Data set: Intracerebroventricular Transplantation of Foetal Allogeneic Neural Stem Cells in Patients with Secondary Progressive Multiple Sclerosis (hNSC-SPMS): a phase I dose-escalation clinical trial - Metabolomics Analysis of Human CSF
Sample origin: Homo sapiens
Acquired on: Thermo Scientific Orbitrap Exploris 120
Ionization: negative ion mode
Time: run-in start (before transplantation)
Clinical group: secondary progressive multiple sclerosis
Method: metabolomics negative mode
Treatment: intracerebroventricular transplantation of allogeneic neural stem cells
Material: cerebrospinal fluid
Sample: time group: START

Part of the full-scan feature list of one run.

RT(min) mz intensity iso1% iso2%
2.91 157.051 7.4e4 - -
2.92 609.510 6.1e5 27 -
2.92 149.061 2.5e5 - -
2.92 449.294 2.0e5 - -
2.92 156.912 1.8e5 - -
2.92 161.046 1.7e5 - -
2.92 551.363 1.7e5 - -
2.92 269.249 1.4e5 - -
2.92 677.449 1.2e5 - -
2.92 597.510 9.9e4 - -
2.92 92.025 8.8e4 - -
2.92 613.076 4.3e5 56 43
2.92 323.220 3.2e5 - -
2.92 715.610 2.5e5 - -
2.92 82.954 1.7e5 - -
2.92 128.035 1.3e5 - -
2.92 121.030 1.3e5 - -
2.92 520.393 9.7e4 - -
2.92 198.932 9.5e4 - -
2.93 748.147 1.1e6 44 36
2.93 371.066 1.1e6 19 17
2.93 524.112 7.7e5 - -
2.93 677.550 3.1e5 54 -
2.93 589.336 2.6e5 37 -
2.93 588.342 2.5e5 - -
2.93 954.123 1.7e5 - -
2.93 103.004 1.5e5 - -
2.93 614.358 1.3e5 - -
2.93 956.151 1.2e5 - -
2.93 680.550 1.1e5 - -
2.93 569.329 1.1e5 - -
2.93 157.123 1.1e5 - -
2.93 240.077 9.0e4 - -
2.93 71.014 8.4e4 - -
2.93 112.015 7.5e4 - -
2.93 143.071 6.7e4 - -
2.93 285.083 6.7e4 - -
2.93 132.868 1.3e6 - -
2.93 572.112 9.7e5 - -
2.93 89.024 4.8e5 - -
2.93 445.239 4.7e5 23 -
2.93 574.109 4.7e5 - -
2.93 931.131 3.8e5 50 38
2.93 275.054 3.8e5 - -
2.93 929.133 3.4e5 70 -
2.93 444.246 2.8e5 - -
2.93 536.381 2.6e5 - -
2.93 647.110 2.6e5 - -
2.93 470.261 2.1e5 - -
2.93 326.188 1.9e5 - -
2.93 327.254 1.6e5 - -
2.93 526.109 1.4e5 - -
2.93 881.083 1.4e5 55 -
2.93 309.174 1.4e5 - -
2.93 87.009 1.4e5 - -
2.93 653.459 1.4e5 - -
2.93 337.205 1.1e5 - -
2.93 583.138 1.1e5 - -
2.93 739.103 1.1e5 - -
2.93 741.101 9.5e4 - -
2.93 958.151 8.4e4 - -
2.93 243.053 8.2e4 - -
2.93 221.067 6.8e4 - -
2.93 403.325 6.6e4 - -
2.93 919.058 6.5e4 - -
2.94 417.341 3.7e5 - -
2.94 392.309 2.0e5 - -
2.94 127.001 1.7e5 - -
2.94 663.104 1.6e5 - -
2.94 312.099 1.4e5 - -
2.94 340.203 1.2e5 - -
2.94 477.075 1.1e5 - -
2.94 349.055 1.1e5 - -
2.94 502.087 9.2e4 - -
2.94 665.102 9.2e4 - -
2.94 266.151 8.7e4 - -
2.94 645.130 8.5e4 - -
2.94 74.991 7.8e4 - -
2.94 408.269 7.5e4 - -
2.94 838.161 2.4e5 52 46
2.94 688.113 1.8e5 - -
2.94 277.051 1.8e5 - -
2.94 419.152 1.2e5 - -
2.94 576.106 1.1e5 - -
2.94 747.135 7.7e4 - -
2.94 130.957 6.5e4 - -
2.95 118.927 8.3e5 - -
2.95 126.965 5.8e5 - -
2.95 366.269 5.5e5 - -
2.95 92.022 1.0e5 - -
2.95 329.288 8.5e4 - -
2.95 150.009 7.8e4 - -
2.95 467.232 7.6e4 - -
2.95 685.115 9.5e5 53 36
2.95 811.142 6.3e5 53 70
2.95 731.067 5.1e5 61 46
2.95 595.102 3.6e5 44 -
2.95 368.266 2.2e5 - -
2.95 655.123 1.8e5 56 -
2.95 631.079 1.5e5 - -
